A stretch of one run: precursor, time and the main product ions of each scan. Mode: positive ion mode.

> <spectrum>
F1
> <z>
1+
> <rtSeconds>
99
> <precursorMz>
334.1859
peak_mz & norm. int. (%) \\
317.1691 & 100 \\
316.2755 & 43 \\
171.1060 & 40 \\
115.1417 & 33 \\
101.1036 & 33 \\
157.1171 & 24 \\
169.0298 & 19 \\
167.1367 & 19 \\
149.0253 & 17 \\
113.0764 & 17 \\
99.0815 & 17 \\
109.1236 & 16 \\
299.2209 & 16 \\
111.1302 & 15 \\
274.2565 & 12 \\
131.1736 & 10 \\
123.0984 & 10 \\
141.1702 & 10 \\

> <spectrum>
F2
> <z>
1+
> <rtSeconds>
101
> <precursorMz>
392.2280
peak_mz & norm. int. (%) \\
375.1701 & 100 \\
374.2499 & 55 \\
113.0271 & 35 \\
357.2217 & 28 \\
157.1274 & 25 \\
99.0979 & 23 \\
97.1298 & 16 \\
115.1191 & 16 \\
341.1513 & 14 \\
171.1516 & 10 \\
101.1208 & 10 \\
262.1869 & 10 \\
347.2599 & 10 \\
169.1483 & 10 \\
123.1430 & 9 \\
127.0401 & 9 \\
141.0606 & 8 \\
111.1498 & 8 \\

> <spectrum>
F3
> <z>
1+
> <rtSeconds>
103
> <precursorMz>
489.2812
peak_mz & norm. int. (%) \\
471.2768 & 100 \\
472.2785 & 100 \\
480.8388 & 90 \\
429.1740 & 25 \\
454.3874 & 22 \\
401.3405 & 19 \\
431.2249 & 12 \\
283.1555 & 12 \\
443.3814 & 12 \\
391.1094 & 11 \\
400.6611 & 11 \\
357.2150 & 11 \\
385.3812 & 11 \\
359.2045 & 10 \\
345.3035 & 10 \\
453.3260 & 10 \\
299.2261 & 10 \\
285.1882 & 9 \\

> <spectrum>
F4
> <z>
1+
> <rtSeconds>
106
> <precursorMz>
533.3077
peak_mz & norm. int. (%) \\
515.2105 & 100 \\
524.7540 & 85 \\
516.2234 & 53 \\
473.2463 & 34 \\
403.1553 & 32 \\
475.1676 & 26 \\
445.2123 & 19 \\
498.2062 & 18 \\
497.3696 & 12 \\
459.2361 & 11 \\
456.2103 & 11 \\
271.1508 & 11 \\
343.3332 & 10 \\
345.2691 & 10 \\
489.3673 & 10 \\
527.5330 & 10 \\
255.1492 & 9 \\
123.1050 & 9 \\

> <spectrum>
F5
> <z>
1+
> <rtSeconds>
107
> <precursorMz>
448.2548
peak_mz & norm. int. (%) \\
431.2104 & 100 \\
413.1479 & 36 \\
318.2006 & 28 \\
430.2267 & 26 \\
169.0754 & 21 \\
115.1277 & 17 \\
97.0665 & 15 \\
123.1446 & 14 \\
371.3286 & 13 \\
99.1240 & 12 \\
157.1686 & 12 \\
204.0862 & 11 \\
113.1336 & 11 \\
109.0131 & 10 \\
381.3317 & 9 \\
187.1191 & 8 \\
397.4073 & 7 \\
301.2361 & 7 \\

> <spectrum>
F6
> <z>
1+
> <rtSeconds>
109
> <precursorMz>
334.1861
peak_mz & norm. int. (%) \\
317.1569 & 100 \\
316.1396 & 49 \\
171.0840 & 35 \\
101.1253 & 31 \\
169.0263 & 27 \\
115.0332 & 26 \\
97.1212 & 25 \\
157.1241 & 20 \\
123.0700 & 20 \\
113.0850 & 20 \\
274.2644 & 19 \\
111.0429 & 19 \\
299.1766 & 17 \\
167.0411 & 16 \\
215.1399 & 15 \\
99.0461 & 14 \\
109.1159 & 14 \\
149.1239 & 12 \\

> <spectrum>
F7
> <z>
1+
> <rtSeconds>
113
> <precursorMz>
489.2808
peak_mz & norm. int. (%) \\
471.2161 & 100 \\
480.8333 & 68 \\
472.2386 & 54 \\
359.1642 & 19 \\
454.2892 & 17 \\
445.3089 & 14 \\
431.2523 & 14 \\
391.0302 & 10 \\
412.2722 & 10 \\
429.2719 & 10 \\
401.1766 & 9 \\
268.9984 & 8 \\
375.3282 & 7 \\
299.2489 & 6 \\
453.2823 & 6 \\
426.3456 & 6 \\
389.2848 & 6 \\
478.0025 & 6 \\

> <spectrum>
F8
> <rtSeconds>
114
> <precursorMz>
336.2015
peak_mz & norm. int. (%) \\
318.2016 & 100 \\
319.2012 & 43 \\
276.2412 & 14 \\
101.0798 & 12 \\
292.1624 & 12 \\
115.0603 & 11 \\
113.1130 & 10 \\
123.1390 & 10 \\
301.1671 & 9 \\
248.2808 & 9 \\
277.0902 & 9 \\
300.2678 & 7 \\
294.1953 & 7 \\
99.1199 & 7 \\
139.0772 & 6 \\
273.0785 & 6 \\
222.2748 & 6 \\
131.0771 & 6 \\

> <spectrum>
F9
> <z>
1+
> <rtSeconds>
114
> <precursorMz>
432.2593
peak_mz & norm. int. (%) \\
416.2270 & 100 \\
415.2751 & 78 \\
398.2409 & 16 \\
373.1614 & 16 \\
303.2426 & 13 \\
375.1617 & 10 \\
397.4829 & 9 \\
357.2808 & 8 \\
387.2794 & 7 \\
322.9283 & 7 \\
320.8823 & 7 \\
389.3401 & 6 \\
333.2602 & 6 \\
356.3624 & 6 \\
345.2550 & 6 \\
245.1347 & 6 \\
123.0651 & 6 \\
335.0355 & 6 \\

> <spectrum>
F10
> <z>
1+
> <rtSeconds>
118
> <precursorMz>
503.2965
peak_mz & norm. int. (%) \\
485.1870 & 100 \\
486.2464 & 77 \\
415.1644 & 25 \\
373.1343 & 25 \\
468.3377 & 23 \\
467.3032 & 19 \\
443.3432 & 19 \\
445.2300 & 17 \\
371.2082 & 16 \\
457.3471 & 14 \\
264.2177 & 14 \\
459.2759 & 14 \\
265.2383 & 13 \\
405.0613 & 10 \\
221.0772 & 10 \\
387.2694 & 10 \\
429.3518 & 9 \\
427.3433 & 9 \\

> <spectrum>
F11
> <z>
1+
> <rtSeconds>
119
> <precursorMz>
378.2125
peak_mz & norm. int. (%) \\
378.2168 & 100 \\
360.2602 & 68 \\
361.2513 & 63 \\
99.0032 & 48 \\
97.0357 & 44 \\
115.0884 & 31 \\
157.0366 & 30 \\
123.0986 & 26 \\
248.2387 & 24 \\
113.1158 & 22 \\
343.3593 & 21 \\
111.1082 & 19 \\
101.1375 & 16 \\
318.3152 & 14 \\
137.1599 & 13 \\
332.2348 & 11 \\
125.0811 & 10 \\
95.1045 & 10 \\

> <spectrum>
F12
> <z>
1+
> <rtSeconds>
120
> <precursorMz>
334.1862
peak_mz & norm. int. (%) \\
317.1669 & 100 \\
316.2081 & 47 \\
171.0334 & 37 \\
299.0576 & 33 \\
101.1289 & 32 \\
97.0631 & 30 \\
113.1298 & 27 \\
109.0028 & 24 \\
169.1150 & 22 \\
149.1270 & 22 \\
157.0764 & 21 \\
167.1201 & 20 \\
99.1217 & 19 \\
115.1309 & 19 \\
123.0213 & 17 \\
111.0791 & 16 \\
274.2979 & 15 \\
215.2044 & 10 \\

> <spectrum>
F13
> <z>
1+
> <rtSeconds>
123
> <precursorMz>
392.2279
peak_mz & norm. int. (%) \\
375.1896 & 100 \\
374.3458 & 60 \\
357.1625 & 30 \\
157.0662 & 27 \\
113.0339 & 27 \\
99.0606 & 26 \\
97.0987 & 16 \\
329.2607 & 13 \\
115.0369 & 12 \\
123.1187 & 11 \\
332.1964 & 10 \\
111.0284 & 10 \\
262.2913 & 10 \\
341.2411 & 9 \\
356.3496 & 8 \\
373.3871 & 7 \\
127.1098 & 7 \\
171.0771 & 7 \\

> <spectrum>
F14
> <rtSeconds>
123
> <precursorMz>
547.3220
peak_mz & norm. int. (%) \\
529.4537 & 100 \\
530.3029 & 77 \\
417.2283 & 59 \\
528.7202 & 54 \\
512.3596 & 46 \\
487.1890 & 37 \\
459.3551 & 25 \\
489.2674 & 22 \\
449.1918 & 17 \\
503.3740 & 17 \\
302.9743 & 16 \\
473.2788 & 14 \\
415.2554 & 13 \\
511.2368 & 12 \\
357.2451 & 12 \\
501.2903 & 11 \\
431.3090 & 10 \\
343.2311 & 10 \\

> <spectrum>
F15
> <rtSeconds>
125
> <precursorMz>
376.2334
peak_mz & norm. int. (%) \\
359.1830 & 100 \\
157.0248 & 52 \\
341.0659 & 41 \\
99.0491 & 36 \\
358.3367 & 26 \\
169.1752 & 12 \\
113.0899 & 10 \\
97.1042 & 9 \\
313.0536 & 8 \\
141.1595 & 8 \\
299.1865 & 7 \\
111.0704 & 7 \\
101.0164 & 6 \\
331.2782 & 6 \\
115.0823 & 6 \\
123.0529 & 5 \\
316.2331 & 5 \\
125.0440 & 5 \\

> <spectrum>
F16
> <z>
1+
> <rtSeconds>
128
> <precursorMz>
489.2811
peak_mz & norm. int. (%) \\
471.2180 & 100 \\
472.2370 & 81 \\
480.8076 & 73 \\
359.3363 & 22 \\
454.2947 & 17 \\
401.3277 & 16 \\
429.3521 & 15 \\
391.1173 & 14 \\
453.3112 & 13 \\
412.3257 & 13 \\
369.2306 & 11 \\
443.4247 & 11 \\
431.0954 & 10 \\
389.2732 & 9 \\
455.4543 & 8 \\
283.1886 & 8 \\
255.1733 & 8 \\
269.2285 & 8 \\

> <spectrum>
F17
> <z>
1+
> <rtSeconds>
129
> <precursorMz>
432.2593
peak_mz & norm. int. (%) \\
416.3085 & 100 \\
415.2476 & 72 \\
373.2861 & 17 \\
398.2725 & 13 \\
375.3443 & 11 \\
345.2366 & 10 \\
387.2772 & 10 \\
319.2455 & 10 \\
391.1367 & 8 \\
397.3204 & 7 \\
303.2978 & 7 \\
389.3102 & 7 \\
322.9619 & 6 \\
123.1443 & 6 \\
382.2842 & 6 \\
197.1805 & 5 \\
388.2729 & 5 \\
289.2762 & 5 \\

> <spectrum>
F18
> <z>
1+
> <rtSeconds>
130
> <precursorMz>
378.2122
peak_mz & norm. int. (%) \\
360.2626 & 100 \\
361.1540 & 100 \\
115.0434 & 73 \\
99.1260 & 71 \\
113.1277 & 63 \\
157.1133 & 60 \\
101.1054 & 45 \\
248.1858 & 33 \\
141.1232 & 27 \\
343.3364 & 23 \\
231.0799 & 23 \\
111.1399 & 22 \\
137.0755 & 20 \\
155.1597 & 16 \\
171.1803 & 16 \\
315.1736 & 14 \\
142.0857 & 14 \\
159.1586 & 14 \\

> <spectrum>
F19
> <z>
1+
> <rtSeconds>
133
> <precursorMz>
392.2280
peak_mz & norm. int. (%) \\
375.1748 & 100 \\
392.2338 & 75 \\
374.2505 & 63 \\
357.1271 & 39 \\
113.0375 & 27 \\
99.0577 & 25 \\
97.0447 & 24 \\
157.1152 & 23 \\
123.0373 & 16 \\
262.1190 & 14 \\
329.1810 & 14 \\
341.2549 & 13 \\
115.0576 & 13 \\
171.1590 & 13 \\
332.2701 & 11 \\
127.0787 & 11 \\
101.1336 & 11 \\
169.1117 & 9 \\

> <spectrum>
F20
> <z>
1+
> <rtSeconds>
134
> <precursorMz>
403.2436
peak_mz & norm. int. (%) \\
385.3631 & 100 \\
386.2469 & 80 \\
283.2250 & 31 \\
345.1832 & 24 \\
368.1700 & 16 \\
357.1599 & 15 \\
255.2426 & 15 \\
343.2957 & 15 \\
359.1681 & 14 \\
305.0667 & 14 \\
137.1220 & 13 \\
271.1245 & 12 \\
367.2910 & 12 \\
273.1997 & 12 \\
329.1508 & 11 \\
358.1971 & 11 \\
197.1281 & 11 \\
384.2625 & 9 \\

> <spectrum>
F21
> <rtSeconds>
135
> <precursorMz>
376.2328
peak_mz & norm. int. (%) \\
359.2021 & 100 \\
157.0522 & 43 \\
99.0596 & 35 \\
341.1736 & 33 \\
358.3617 & 25 \\
113.1011 & 13 \\
97.0441 & 10 \\
169.1935 & 9 \\
299.0626 & 8 \\
331.1962 & 6 \\
111.1498 & 6 \\
123.1277 & 5 \\
115.1189 & 5 \\
301.1888 & 5 \\
125.1443 & 5 \\
246.2349 & 5 \\
313.2550 & 5 \\
316.2448 & 5 \\

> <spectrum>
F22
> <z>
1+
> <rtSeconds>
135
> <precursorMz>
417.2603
peak_mz & norm. int. (%) \\
401.1508 & 100 \\
400.3683 & 31 \\
383.1852 & 19 \\
99.1186 & 12 \\
341.2524 & 11 \\
373.1796 & 10 \\
157.0379 & 10 \\
113.0477 & 8 \\
355.1978 & 7 \\
358.2565 & 7 \\
111.0809 & 6 \\
123.0497 & 6 \\
100.9577 & 5 \\
285.1512 & 4 \\
169.0843 & 4 \\
139.1544 & 4 \\
95.1225 & 4 \\
165.1319 & 3 \\

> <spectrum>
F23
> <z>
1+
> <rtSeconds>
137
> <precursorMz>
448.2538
peak_mz & norm. int. (%) \\
431.2288 & 100 \\
318.2002 & 35 \\
430.4552 & 32 \\
169.0653 & 27 \\
413.1922 & 24 \\
99.1077 & 19 \\
123.0799 & 16 \\
371.2566 & 15 \\
97.0490 & 15 \\
157.1033 & 14 \\
115.0476 & 13 \\
141.1154 & 13 \\
113.0174 & 12 \\
187.1650 & 11 \\
385.2132 & 11 \\
204.2258 & 10 \\
109.0572 & 9 \\
381.3248 & 9 \\

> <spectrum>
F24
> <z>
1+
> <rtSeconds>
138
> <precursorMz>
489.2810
peak_mz & norm. int. (%) \\
471.2602 & 100 \\
472.3079 & 88 \\
480.8795 & 52 \\
401.2497 & 23 \\
454.2984 & 22 \\
453.4418 & 20 \\
431.3682 & 16 \\
412.2611 & 15 \\
429.1989 & 15 \\
359.2679 & 13 \\
443.3516 & 12 \\
426.3183 & 11 \\
445.3931 & 11 \\
313.2281 & 11 \\
391.1521 & 10 \\
285.1762 & 10 \\
444.4313 & 9 \\
299.2132 & 9 \\

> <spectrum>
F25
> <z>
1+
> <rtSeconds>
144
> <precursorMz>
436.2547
peak_mz & norm. int. (%) \\
418.3417 & 100 \\
436.2568 & 78 \\
419.2146 & 59 \\
99.0140 & 37 \\
401.2886 & 35 \\
157.0821 & 33 \\
417.4013 & 29 \\
113.0355 & 21 \\
123.0962 & 19 \\
97.0882 & 18 \\
373.2767 & 18 \\
141.1474 & 14 \\
376.3148 & 13 \\
101.1002 & 12 \\
109.0372 & 12 \\
306.3176 & 12 \\
139.1212 & 11 \\
390.2205 & 11 \\

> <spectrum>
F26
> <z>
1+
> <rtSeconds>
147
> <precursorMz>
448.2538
peak_mz & norm. int. (%) \\
431.2114 & 100 \\
430.4058 & 43 \\
318.2030 & 39 \\
413.1771 & 33 \\
169.0887 & 28 \\
115.1036 & 21 \\
157.0283 & 19 \\
99.0133 & 17 \\
109.0907 & 17 \\
113.0454 & 17 \\
97.0894 & 15 \\
123.0807 & 13 \\
141.0674 & 11 \\
204.1150 & 11 \\
187.0233 & 10 \\
371.1843 & 10 \\
111.0321 & 9 \\
125.0280 & 9 \\

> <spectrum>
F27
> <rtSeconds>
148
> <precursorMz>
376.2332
peak_mz & norm. int. (%) \\
359.2180 & 100 \\
157.0772 & 46 \\
341.2928 & 36 \\
99.0635 & 35 \\
358.3718 & 22 \\
113.0330 & 10 \\
169.0946 & 8 \\
123.1414 & 7 \\
115.1482 & 7 \\
299.2192 & 7 \\
109.0206 & 7 \\
111.1078 & 7 \\
141.1722 & 6 \\
331.2322 & 5 \\
171.1297 & 5 \\
313.2525 & 5 \\
301.1497 & 5 \\
125.1501 & 4 \\

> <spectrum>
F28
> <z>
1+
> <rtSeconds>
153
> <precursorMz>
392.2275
peak_mz & norm. int. (%) \\
375.1871 & 100 \\
374.3260 & 63 \\
357.2204 & 33 \\
99.1286 & 32 \\
157.0798 & 29 \\
113.0691 & 25 \\
97.1308 & 21 \\
332.3497 & 19 \\
149.0902 & 15 \\
115.1198 & 14 \\
341.3739 & 14 \\
111.0352 & 12 \\
123.1446 & 11 \\
305.1323 & 11 \\
334.2968 & 11 \\
333.2035 & 9 \\
101.1090 & 8 \\
280.2472 & 8 \\

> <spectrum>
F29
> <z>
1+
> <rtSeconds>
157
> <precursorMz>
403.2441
peak_mz & norm. int. (%) \\
385.3255 & 100 \\
386.2258 & 76 \\
329.2242 & 37 \\
343.1050 & 36 \\
347.2547 & 24 \\
367.2874 & 20 \\
321.0441 & 18 \\
345.2775 & 18 \\
283.3513 & 18 \\
357.2628 & 18 \\
368.3409 & 18 \\
289.1308 & 17 \\
358.4436 & 16 \\
315.2757 & 16 \\
361.2758 & 15 \\
271.1848 & 15 \\
123.0926 & 14 \\
305.1888 & 14 \\

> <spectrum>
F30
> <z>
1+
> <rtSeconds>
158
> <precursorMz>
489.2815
peak_mz & norm. int. (%) \\
472.3130 & 100 \\
471.2608 & 99 \\
480.7487 & 54 \\
429.1606 & 32 \\
431.2439 & 29 \\
401.3252 & 27 \\
359.2294 & 27 \\
454.4164 & 21 \\
453.4189 & 16 \\
443.4706 & 13 \\
385.2498 & 12 \\
211.1777 & 11 \\
299.1481 & 11 \\
412.9266 & 11 \\
447.4643 & 11 \\
389.3498 & 11 \\
169.1786 & 10 \\
329.1443 & 9 \\

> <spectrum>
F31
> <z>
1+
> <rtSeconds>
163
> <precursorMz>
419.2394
peak_mz & norm. int. (%) \\
401.2365 & 100 \\
402.2904 & 43 \\
359.2136 & 26 \\
361.1353 & 21 \\
375.0968 & 15 \\
337.1348 & 12 \\
383.3882 & 11 \\
384.3326 & 11 \\
345.3716 & 11 \\
123.1225 & 10 \\
275.2155 & 9 \\
373.3494 & 9 \\
319.2763 & 8 \\
331.1733 & 8 \\
305.2509 & 7 \\
357.3006 & 7 \\
377.3567 & 7 \\
289.2825 & 7 \\

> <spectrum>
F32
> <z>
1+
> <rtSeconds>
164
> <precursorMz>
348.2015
peak_mz & norm. int. (%) \\
331.1476 & 100 \\
330.1884 & 35 \\
313.1490 & 22 \\
113.0676 & 9 \\
288.1107 & 6 \\
169.1158 & 6 \\
289.1818 & 6 \\
290.2332 & 6 \\
312.3541 & 6 \\
303.2157 & 5 \\
127.0814 & 5 \\
285.2076 & 5 \\
297.1792 & 5 \\
141.1737 & 4 \\
109.1055 & 4 \\
304.0694 & 4 \\
248.1610 & 4 \\
137.1683 & 4 \\

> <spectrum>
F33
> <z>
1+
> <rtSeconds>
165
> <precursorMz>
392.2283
peak_mz & norm. int. (%) \\
375.2048 & 100 \\
374.3499 & 57 \\
99.1236 & 24 \\
357.2179 & 22 \\
157.1095 & 22 \\
113.0279 & 18 \\
97.0956 & 17 \\
329.1637 & 14 \\
262.1979 & 13 \\
111.0532 & 13 \\
332.4120 & 12 \\
115.1563 & 12 \\
149.0666 & 10 \\
169.0932 & 10 \\
280.3511 & 9 \\
278.1527 & 9 \\
341.2406 & 9 \\
334.4093 & 8 \\

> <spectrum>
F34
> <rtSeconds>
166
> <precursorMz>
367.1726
peak_mz & norm. int. (%) \\
349.1841 & 100 \\
307.1092 & 63 \\
237.1738 & 45 \\
123.0082 & 24 \\
321.2535 & 22 \\
279.1336 & 19 \\
193.1340 & 17 \\
309.1933 & 17 \\
137.0122 & 16 \\
293.1952 & 16 \\
207.1701 & 15 \\
253.0941 & 15 \\
331.2355 & 14 \\
265.1723 & 13 \\
267.0759 & 13 \\
209.1021 & 11 \\
305.2905 & 11 \\
194.9522 & 10 \\

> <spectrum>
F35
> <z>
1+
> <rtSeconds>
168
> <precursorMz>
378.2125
peak_mz & norm. int. (%) \\
361.1687 & 100 \\
360.2632 & 89 \\
98.9824 & 81 \\
157.1248 & 46 \\
113.0738 & 44 \\
101.0760 & 39 \\
248.2183 & 33 \\
343.3123 & 24 \\
111.1311 & 21 \\
171.2055 & 21 \\
141.0999 & 21 \\
318.2402 & 19 \\
290.2195 & 17 \\
315.2177 & 13 \\
124.1464 & 13 \\
301.2677 & 11 \\
95.1227 & 11 \\
139.1037 & 11 \\

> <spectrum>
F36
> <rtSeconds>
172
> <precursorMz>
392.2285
peak_mz & norm. int. (%) \\
375.1245 & 100 \\
374.2402 & 65 \\
357.2266 & 33 \\
113.1312 & 25 \\
157.0479 & 22 \\
97.1132 & 18 \\
115.0260 & 13 \\
332.2329 & 13 \\
329.2727 & 11 \\
148.9838 & 10 \\
111.1136 & 10 \\
280.2115 & 10 \\
127.1047 & 9 \\
123.0524 & 8 \\
101.0850 & 8 \\
341.2373 & 8 \\
165.0314 & 8 \\
356.2473 & 8 \\

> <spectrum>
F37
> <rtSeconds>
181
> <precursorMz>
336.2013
peak_mz & norm. int. (%) \\
318.1894 & 100 \\
319.1230 & 42 \\
276.2691 & 15 \\
222.2710 & 11 \\
153.1192 & 11 \\
123.1342 & 11 \\
111.1027 & 10 \\
300.2313 & 10 \\
290.1739 & 10 \\
97.0729 & 10 \\
115.0481 & 10 \\
301.1783 & 9 \\
292.1603 & 8 \\
278.1932 & 8 \\
285.1777 & 7 \\
101.0731 & 6 \\
248.1244 & 6 \\
206.1833 & 6 \\

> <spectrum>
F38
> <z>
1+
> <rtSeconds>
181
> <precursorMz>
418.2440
peak_mz & norm. int. (%) \\
401.2779 & 100 \\
402.2268 & 50 \\
359.2294 & 27 \\
384.2544 & 15 \\
361.3219 & 15 \\
373.2954 & 15 \\
383.3925 & 11 \\
291.1520 & 10 \\
275.2888 & 10 \\
293.2031 & 9 \\
331.2742 & 9 \\
276.9466 & 8 \\
321.1885 & 8 \\
375.2209 & 8 \\
123.0553 & 7 \\
113.1398 & 7 \\
249.0771 & 7 \\
391.2836 & 7 \\

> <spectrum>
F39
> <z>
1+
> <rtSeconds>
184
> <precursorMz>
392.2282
peak_mz & norm. int. (%) \\
375.2109 & 100 \\
392.2313 & 84 \\
374.2979 & 63 \\
357.3276 & 31 \\
99.0814 & 23 \\
113.0682 & 22 \\
157.1528 & 20 \\
115.1075 & 15 \\
262.0899 & 14 \\
97.1052 & 13 \\
332.1901 & 12 \\
111.0540 & 11 \\
341.1828 & 10 \\
169.0605 & 9 \\
384.2625 & 8 \\
279.3232 & 8 \\
171.1873 & 7 \\
304.2017 & 7 \\

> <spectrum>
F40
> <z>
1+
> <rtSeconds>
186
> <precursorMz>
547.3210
peak_mz & norm. int. (%) \\
547.3159 & 100 \\
529.4232 & 52 \\
530.2699 & 33 \\
512.2728 & 24 \\
417.3029 & 23 \\
488.9999 & 21 \\
528.6575 & 18 \\
487.1819 & 18 \\
343.2613 & 8 \\
459.2839 & 7 \\
511.2578 & 7 \\
389.3479 & 6 \\
427.2088 & 6 \\
449.1422 & 6 \\
341.1506 & 5 \\
303.1930 & 5 \\
501.3285 & 5 \\
470.2372 & 5 \\

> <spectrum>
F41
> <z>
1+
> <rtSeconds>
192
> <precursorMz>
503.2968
peak_mz & norm. int. (%) \\
485.2375 & 100 \\
486.3281 & 76 \\
443.3216 & 25 \\
457.1315 & 23 \\
373.1575 & 21 \\
415.1701 & 20 \\
468.3258 & 18 \\
459.2839 & 18 \\
445.3149 & 18 \\
467.1719 & 16 \\
264.3224 & 12 \\
405.0360 & 12 \\
371.0992 & 11 \\
426.5166 & 11 \\
177.1111 & 10 \\
387.1360 & 9 \\
495.1503 & 8 \\
345.1354 & 8 \\

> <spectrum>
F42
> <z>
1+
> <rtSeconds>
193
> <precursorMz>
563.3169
peak_mz & norm. int. (%) \\
545.3893 & 100 \\
546.3185 & 40 \\
544.6119 & 34 \\
433.2719 & 32 \\
503.3672 & 29 \\
465.1096 & 29 \\
505.1758 & 18 \\
475.1022 & 17 \\
528.2634 & 17 \\
486.9496 & 16 \\
389.1236 & 14 \\
527.3312 & 14 \\
489.2261 & 14 \\
449.2409 & 10 \\
431.3456 & 10 \\
557.0117 & 9 \\
363.1353 & 9 \\
335.1280 & 9 \\

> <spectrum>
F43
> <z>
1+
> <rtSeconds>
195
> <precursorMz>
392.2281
peak_mz & norm. int. (%) \\
375.1837 & 100 \\
374.1307 & 57 \\
113.0092 & 27 \\
357.2788 & 26 \\
99.0660 & 24 \\
157.0593 & 23 \\
329.2915 & 14 \\
115.1575 & 14 \\
262.2323 & 12 \\
123.0066 & 11 \\
346.3551 & 11 \\
171.1199 & 10 \\
141.1433 & 10 \\
127.1016 & 10 \\
279.1821 & 9 \\
149.0503 & 9 \\
153.0935 & 9 \\
332.1610 & 9 \\

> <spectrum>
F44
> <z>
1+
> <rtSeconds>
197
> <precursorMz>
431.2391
peak_mz & norm. int. (%) \\
415.2523 & 100 \\
397.2476 & 14 \\
355.1163 & 7 \\
113.1344 & 6 \\
302.2024 & 6 \\
387.3173 & 4 \\
123.0586 & 4 \\
127.0146 & 4 \\
157.1295 & 4 \\
381.2009 & 4 \\
369.2319 & 4 \\
153.1280 & 4 \\
169.1354 & 3 \\
320.9446 & 3 \\
167.1163 & 3 \\
125.1068 & 2 \\
311.2458 & 2 \\
101.0947 & 2 \\

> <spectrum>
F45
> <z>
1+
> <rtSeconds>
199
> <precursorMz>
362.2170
peak_mz & norm. int. (%) \\
345.1444 & 100 \\
99.0591 & 24 \\
344.3083 & 23 \\
113.0815 & 16 \\
157.1345 & 12 \\
115.0617 & 11 \\
97.0602 & 10 \\
100.9472 & 8 \\
327.3614 & 7 \\
302.2102 & 7 \\
123.0528 & 6 \\
111.0682 & 5 \\
95.0329 & 5 \\
139.0543 & 5 \\
232.1959 & 5 \\
274.1079 & 5 \\
299.2722 & 4 \\
317.2132 & 4 \\

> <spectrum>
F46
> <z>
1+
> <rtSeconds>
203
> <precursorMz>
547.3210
peak_mz & norm. int. (%) \\
547.3231 & 100 \\
529.3773 & 73 \\
530.3212 & 51 \\
417.1817 & 47 \\
528.5722 & 25 \\
512.3255 & 25 \\
487.1847 & 25 \\
489.3854 & 18 \\
459.2013 & 17 \\
511.2925 & 12 \\
538.8209 & 11 \\
449.1242 & 10 \\
471.2382 & 10 \\
536.4092 & 9 \\
245.0955 & 9 \\
329.2240 & 9 \\
447.2401 & 8 \\
503.3612 & 8 \\

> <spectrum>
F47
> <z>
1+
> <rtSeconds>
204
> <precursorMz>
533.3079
peak_mz & norm. int. (%) \\
515.3273 & 100 \\
524.8605 & 79 \\
516.3002 & 69 \\
473.1716 & 48 \\
403.2160 & 48 \\
475.2847 & 38 \\
498.3624 & 31 \\
445.2448 & 24 \\
473.9841 & 16 \\
433.1967 & 16 \\
487.3932 & 15 \\
527.5709 & 14 \\
459.2225 & 14 \\
435.1766 & 14 \\
419.1808 & 13 \\
343.2150 & 13 \\
489.2638 & 13 \\
497.2822 & 13 \\

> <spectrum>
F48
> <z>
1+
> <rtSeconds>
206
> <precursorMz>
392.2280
peak_mz & norm. int. (%) \\
375.1956 & 100 \\
374.2561 & 50 \\
357.2161 & 36 \\
157.1208 & 25 \\
99.0892 & 15 \\
341.3058 & 11 \\
262.1706 & 10 \\
115.1423 & 10 \\
101.1259 & 9 \\
329.3142 & 8 \\
332.0428 & 8 \\
123.0514 & 8 \\
169.1607 & 8 \\
171.1756 & 8 \\
149.0419 & 7 \\
334.2664 & 7 \\
356.3748 & 6 \\
131.1218 & 6 \\

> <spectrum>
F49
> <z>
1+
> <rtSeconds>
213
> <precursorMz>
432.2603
peak_mz & norm. int. (%) \\
415.2510 & 100 \\
414.3087 & 13 \\
397.2907 & 12 \\
432.2631 & 9 \\
123.0969 & 5 \\
381.2679 & 5 \\
113.0663 & 5 \\
99.0590 & 5 \\
355.2265 & 4 \\
387.3268 & 4 \\
171.1474 & 4 \\
157.0794 & 4 \\
302.2717 & 4 \\
169.1501 & 3 \\
369.2482 & 3 \\
111.0584 & 3 \\
127.1238 & 2 \\
372.3056 & 2 \\

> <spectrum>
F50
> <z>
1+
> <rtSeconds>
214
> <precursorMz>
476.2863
peak_mz & norm. int. (%) \\
459.3641 & 100 \\
460.2670 & 76 \\
417.3192 & 20 \\
442.3452 & 17 \\
431.3909 & 16 \\
441.6918 & 15 \\
347.2954 & 12 \\
419.2014 & 12 \\
363.2449 & 10 \\
123.0946 & 10 \\
291.2125 & 9 \\
403.2819 & 8 \\
400.4503 & 8 \\
433.2886 & 7 \\
389.3221 & 7 \\
435.3224 & 6 \\
379.2079 & 6 \\
269.0688 & 6 \\

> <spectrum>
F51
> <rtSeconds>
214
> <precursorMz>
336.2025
peak_mz & norm. int. (%) \\
318.2086 & 100 \\
97.0645 & 85 \\
115.0750 & 73 \\
318.2436 & 72 \\
204.1389 & 70 \\
218.1557 & 46 \\
138.0904 & 41 \\
252.7861 & 38 \\

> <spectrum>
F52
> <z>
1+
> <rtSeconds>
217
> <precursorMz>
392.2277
peak_mz & norm. int. (%) \\
375.1397 & 100 \\
392.2299 & 74 \\
374.2379 & 62 \\
357.1891 & 32 \\
113.0368 & 23 \\
99.0576 & 21 \\
157.0431 & 21 \\
97.0267 & 19 \\
329.1494 & 18 \\
123.1606 & 14 \\
115.0431 & 11 \\
101.1254 & 10 \\
262.1548 & 9 \\
149.1779 & 9 \\
332.0557 & 9 \\
141.1303 & 8 \\
111.1531 & 7 \\
341.1900 & 7 \\

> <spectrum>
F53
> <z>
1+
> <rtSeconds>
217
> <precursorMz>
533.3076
peak_mz & norm. int. (%) \\
474.8713 & 100 \\
288.9097 & 31 \\
347.9228 & 23 \\
492.8812 & 18 \\
300.9098 & 14 \\
415.8575 & 12 \\
304.9039 & 12 \\
322.9159 & 11 \\
473.8799 & 9 \\
317.9120 & 8 \\
97.0642 & 7 \\
99.0437 & 7 \\
306.9206 & 5 \\
431.8513 & 5 \\
133.0873 & 5 \\
263.9014 & 4 \\
123.0406 & 4 \\
123.0801 & 4 \\

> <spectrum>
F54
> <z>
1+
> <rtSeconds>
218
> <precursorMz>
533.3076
peak_mz & norm. int. (%) \\
515.2357 & 100 \\
516.3123 & 92 \\
524.7944 & 78 \\
475.1547 & 48 \\
473.2303 & 47 \\
403.3492 & 34 \\
498.3456 & 25 \\
445.3661 & 16 \\
473.9951 & 16 \\
522.0174 & 16 \\
415.6549 & 16 \\
527.6284 & 15 \\
489.1623 & 13 \\
435.1519 & 13 \\
471.4370 & 13 \\
459.2674 & 13 \\
456.2616 & 11 \\
525.4254 & 11 \\

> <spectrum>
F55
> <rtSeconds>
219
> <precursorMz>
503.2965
peak_mz & norm. int. (%) \\
485.1937 & 100 \\
486.2248 & 91 \\
443.1865 & 38 \\
373.0934 & 28 \\
468.2852 & 22 \\
494.3993 & 17 \\
467.2319 & 17 \\
445.2107 & 15 \\
415.2557 & 15 \\
405.1181 & 13 \\
403.2772 & 11 \\
383.1509 & 10 \\
280.9652 & 10 \\
440.3114 & 10 \\
283.1653 & 9 \\
399.1940 & 9 \\
255.2302 & 9 \\
371.2037 & 9 \\

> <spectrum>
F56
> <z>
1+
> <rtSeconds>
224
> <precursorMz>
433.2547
peak_mz & norm. int. (%) \\
416.2504 & 100 \\
415.2540 & 87 \\
303.2675 & 11 \\
397.3487 & 11 \\
375.2570 & 11 \\
398.2035 & 11 \\
389.3220 & 10 \\
387.2948 & 9 \\
373.2862 & 9 \\
345.2097 & 8 \\
320.9118 & 8 \\
382.3423 & 7 \\
371.2772 & 7 \\
323.1446 & 7 \\
313.2643 & 6 \\
319.1378 & 5 \\
263.0738 & 5 \\
355.2629 & 5 \\

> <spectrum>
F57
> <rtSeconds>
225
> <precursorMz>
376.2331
peak_mz & norm. int. (%) \\
359.1661 & 100 \\
157.0149 & 47 \\
99.0371 & 37 \\
341.1094 & 33 \\
358.2812 & 21 \\
123.0625 & 8 \\
299.2070 & 7 \\
169.1240 & 7 \\
245.9867 & 7 \\
111.1240 & 7 \\
331.2099 & 6 \\
141.0521 & 6 \\
109.1428 & 6 \\
113.0403 & 6 \\
115.1264 & 5 \\
125.1484 & 5 \\
101.0700 & 4 \\
139.0676 & 4 \\

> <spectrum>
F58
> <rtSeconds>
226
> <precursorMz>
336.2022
peak_mz & norm. int. (%) \\
318.2279 & 100 \\
319.2651 & 55 \\
278.2574 & 18 \\
97.1251 & 16 \\
276.1004 & 14 \\
248.2466 & 13 \\
300.1902 & 13 \\
115.0623 & 12 \\
222.2198 & 8 \\
123.1660 & 8 \\
131.1114 & 8 \\
113.1112 & 8 \\
269.1656 & 8 \\
206.2220 & 8 \\
292.2250 & 7 \\
308.3427 & 7 \\
141.1799 & 6 \\
277.1461 & 6 \\

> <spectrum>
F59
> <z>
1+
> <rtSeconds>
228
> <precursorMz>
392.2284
peak_mz & norm. int. (%) \\
375.1384 & 100 \\
374.2395 & 80 \\
356.9893 & 45 \\
113.0373 & 26 \\
99.0224 & 25 \\
157.0753 & 24 \\
97.0904 & 17 \\
111.0527 & 14 \\
329.2190 & 14 \\
123.1073 & 13 \\
169.1286 & 13 \\
115.0492 & 12 \\
332.1241 & 11 \\
148.9283 & 10 \\
127.0790 & 9 \\
109.0993 & 9 \\
101.1237 & 9 \\
170.9964 & 9 \\

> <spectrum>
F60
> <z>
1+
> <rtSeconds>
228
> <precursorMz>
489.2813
peak_mz & norm. int. (%) \\
471.2928 & 100 \\
472.3140 & 77 \\
480.8140 & 45 \\
429.2211 & 22 \\
359.2812 & 17 \\
431.3040 & 17 \\
401.2308 & 15 \\
453.3361 & 15 \\
454.3065 & 13 \\
415.3021 & 13 \\
443.2317 & 12 \\
357.1494 & 9 \\
369.3664 & 8 \\
444.5014 & 8 \\
459.1715 & 8 \\
445.3004 & 8 \\
399.1708 & 8 \\
255.1830 & 7 \\

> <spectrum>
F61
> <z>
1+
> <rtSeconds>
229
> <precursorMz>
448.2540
peak_mz & norm. int. (%) \\
431.2294 & 100 \\
318.1528 & 46 \\
430.3868 & 36 \\
413.1933 & 33 \\
169.0807 & 24 \\
123.0690 & 19 \\
115.1131 & 16 \\
109.0306 & 15 \\
99.0332 & 15 \\
157.0749 & 14 \\
141.1210 & 14 \\
97.0287 & 13 \\
371.0941 & 12 \\
204.1301 & 11 \\
113.0541 & 11 \\
187.0438 & 9 \\
229.0081 & 9 \\
381.1926 & 8 \\

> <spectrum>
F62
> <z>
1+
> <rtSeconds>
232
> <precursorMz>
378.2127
peak_mz & norm. int. (%) \\
360.2316 & 100 \\
361.1644 & 76 \\
99.0382 & 70 \\
115.0639 & 54 \\
157.0247 & 42 \\
101.1033 & 40 \\
248.1793 & 36 \\
113.0905 & 35 \\
97.0887 & 33 \\
141.0916 & 32 \\
123.1139 & 27 \\
111.0680 & 26 \\
343.1878 & 25 \\
142.0473 & 19 \\
318.2683 & 18 \\
342.3573 & 18 \\
359.1998 & 16 \\
231.1907 & 16 \\

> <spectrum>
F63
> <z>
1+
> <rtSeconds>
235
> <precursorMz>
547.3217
peak_mz & norm. int. (%) \\
547.3275 & 100 \\
529.3572 & 46 \\
530.2709 & 36 \\
417.2086 & 32 \\
487.2742 & 18 \\
512.2900 & 17 \\
528.7186 & 15 \\
459.2870 & 12 \\
489.2928 & 10 \\
449.0706 & 9 \\
511.4315 & 9 \\
503.2328 & 8 \\
343.1656 & 7 \\
471.3894 & 6 \\
538.6168 & 6 \\
433.3085 & 5 \\
473.2080 & 5 \\
501.4545 & 5 \\

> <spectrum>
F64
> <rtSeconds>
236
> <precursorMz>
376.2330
peak_mz & norm. int. (%) \\
359.2137 & 100 \\
157.0478 & 53 \\
99.0408 & 39 \\
341.1458 & 36 \\
376.2340 & 28 \\
358.3933 & 26 \\
97.0734 & 13 \\
123.0590 & 9 \\
113.0531 & 8 \\
169.1291 & 7 \\
115.1187 & 7 \\
101.0772 & 6 \\
171.1414 & 5 \\
313.2243 & 5 \\
331.2738 & 5 \\
357.6573 & 5 \\
125.0758 & 5 \\
141.0352 & 5 \\

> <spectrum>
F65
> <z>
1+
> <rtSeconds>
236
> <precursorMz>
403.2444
peak_mz & norm. int. (%) \\
385.2126 & 100 \\
386.2578 & 66 \\
329.2139 & 33 \\
343.1502 & 25 \\
326.1916 & 16 \\
283.3463 & 14 \\
367.2873 & 12 \\
271.2074 & 11 \\
375.3082 & 10 \\
361.3683 & 8 \\
357.2142 & 7 \\
197.1436 & 7 \\
255.1909 & 7 \\
339.2992 & 7 \\
305.0486 & 6 \\
137.1745 & 6 \\
286.9398 & 6 \\
123.0903 & 6 \\

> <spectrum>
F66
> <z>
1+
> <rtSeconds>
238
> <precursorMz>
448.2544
peak_mz & norm. int. (%) \\
431.2321 & 100 \\
318.1903 & 36 \\
413.2474 & 30 \\
430.5193 & 29 \\
169.0462 & 28 \\
123.0773 & 16 \\
115.1027 & 16 \\
113.1201 & 16 \\
371.2469 & 14 \\
157.1003 & 12 \\
101.0969 & 12 \\
187.0110 & 12 \\
99.0725 & 11 \\
109.0693 & 11 \\
429.7365 & 9 \\
381.1644 & 9 \\
141.1640 & 9 \\
385.2846 & 8 \\

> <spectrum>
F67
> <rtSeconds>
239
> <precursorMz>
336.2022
peak_mz & norm. int. (%) \\
318.2210 & 100 \\
319.1725 & 50 \\
97.0851 & 16 \\
277.9951 & 16 \\
276.1832 & 15 \\
115.1497 & 14 \\
123.0787 & 12 \\
300.2781 & 8 \\
131.0612 & 7 \\
206.1384 & 7 \\
222.1396 & 7 \\
109.1452 & 7 \\
308.2125 & 6 \\
248.2449 & 6 \\
290.2376 & 6 \\
113.1378 & 6 \\
301.1216 & 6 \\
155.2036 & 6 \\

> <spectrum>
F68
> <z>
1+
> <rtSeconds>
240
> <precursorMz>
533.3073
peak_mz & norm. int. (%) \\
515.2566 & 100 \\
524.7626 & 84 \\
516.2922 & 72 \\
473.4946 & 44 \\
475.1929 & 39 \\
403.3265 & 31 \\
498.3862 & 26 \\
521.9139 & 21 \\
497.6021 & 19 \\
445.2773 & 16 \\
435.0111 & 13 \\
456.1354 & 11 \\
255.0963 & 11 \\
343.2264 & 10 \\
211.1649 & 9 \\
489.4375 & 9 \\
470.7745 & 9 \\
329.2679 & 9 \\

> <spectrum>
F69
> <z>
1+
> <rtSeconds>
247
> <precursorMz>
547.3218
peak_mz & norm. int. (%) \\
529.4297 & 100 \\
530.4020 & 73 \\
417.2841 & 42 \\
512.3732 & 29 \\
489.2683 & 29 \\
528.5630 & 27 \\
487.3178 & 25 \\
511.4731 & 20 \\
459.2802 & 20 \\
503.2449 & 17 \\
470.2858 & 13 \\
473.3089 & 12 \\
449.1775 & 12 \\
447.3584 & 11 \\
345.3045 & 11 \\
538.2940 & 11 \\
343.0953 & 11 \\
329.3171 & 10 \\

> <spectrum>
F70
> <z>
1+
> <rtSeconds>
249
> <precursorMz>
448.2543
peak_mz & norm. int. (%) \\
431.2730 & 100 \\
413.2870 & 36 \\
318.2350 & 32 \\
430.4637 & 24 \\
169.0741 & 20 \\
115.0856 & 20 \\
99.0482 & 16 \\
109.1375 & 15 \\
97.0338 & 14 \\
141.1736 & 12 \\
157.0761 & 12 \\
388.1660 & 11 \\
371.2431 & 11 \\
101.0616 & 10 \\
113.1089 & 10 \\
381.2327 & 9 \\
187.1620 & 9 \\
403.3318 & 8 \\

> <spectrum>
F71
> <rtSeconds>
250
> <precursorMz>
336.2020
peak_mz & norm. int. (%) \\
318.2030 & 100 \\
319.2388 & 39 \\
222.1415 & 20 \\
278.2458 & 15 \\
114.9638 & 14 \\
276.0128 & 12 \\
300.2544 & 11 \\
123.1257 & 10 \\
101.1387 & 8 \\
269.2361 & 7 \\
204.2102 & 7 \\
141.1214 & 7 \\
137.0739 & 7 \\
301.1390 & 6 \\
113.1282 & 6 \\
138.1316 & 5 \\
99.1162 & 5 \\
248.2198 & 5 \\

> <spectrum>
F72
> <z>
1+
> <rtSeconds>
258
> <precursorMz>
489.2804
peak_mz & norm. int. (%) \\
472.2723 & 100 \\
471.2057 & 88 \\
480.8463 & 74 \\
454.2592 & 21 \\
359.1296 & 19 \\
429.1283 & 19 \\
453.2907 & 16 \\
415.1219 & 16 \\
391.2916 & 12 \\
283.1374 & 11 \\
445.2844 & 11 \\
211.0857 & 10 \\
443.2849 & 10 \\
426.0810 & 9 \\
431.1556 & 8 \\
357.2578 & 8 \\
412.3514 & 8 \\
275.1340 & 8 \\

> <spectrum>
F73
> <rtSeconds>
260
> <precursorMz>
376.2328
peak_mz & norm. int. (%) \\
359.1698 & 100 \\
157.0385 & 39 \\
99.0085 & 30 \\
341.1499 & 26 \\
358.2409 & 21 \\
97.0665 & 12 \\
113.0530 & 8 \\
115.0697 & 7 \\
123.0336 & 7 \\
169.0999 & 5 \\
141.1209 & 5 \\
299.1430 & 5 \\
125.0874 & 5 \\
313.1144 & 5 \\
325.1984 & 4 \\
111.0166 & 4 \\
301.0829 & 4 \\
331.2990 & 4 \\

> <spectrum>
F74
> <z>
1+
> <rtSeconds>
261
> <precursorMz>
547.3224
peak_mz & norm. int. (%) \\
529.4958 & 100 \\
530.4118 & 60 \\
417.2110 & 44 \\
487.3340 & 42 \\
512.3289 & 39 \\
528.7828 & 33 \\
489.2772 & 23 \\
459.3687 & 21 \\
359.3087 & 16 \\
511.3367 & 14 \\
501.4998 & 12 \\
503.3479 & 11 \\
374.2895 & 10 \\
473.3409 & 10 \\
449.1596 & 10 \\
373.1985 & 9 \\
362.2407 & 9 \\
303.3129 & 9 \\

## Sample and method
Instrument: LTQ Velos ETD
Method: LC-MS/MS lipidomics positive mode
Run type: blank
Data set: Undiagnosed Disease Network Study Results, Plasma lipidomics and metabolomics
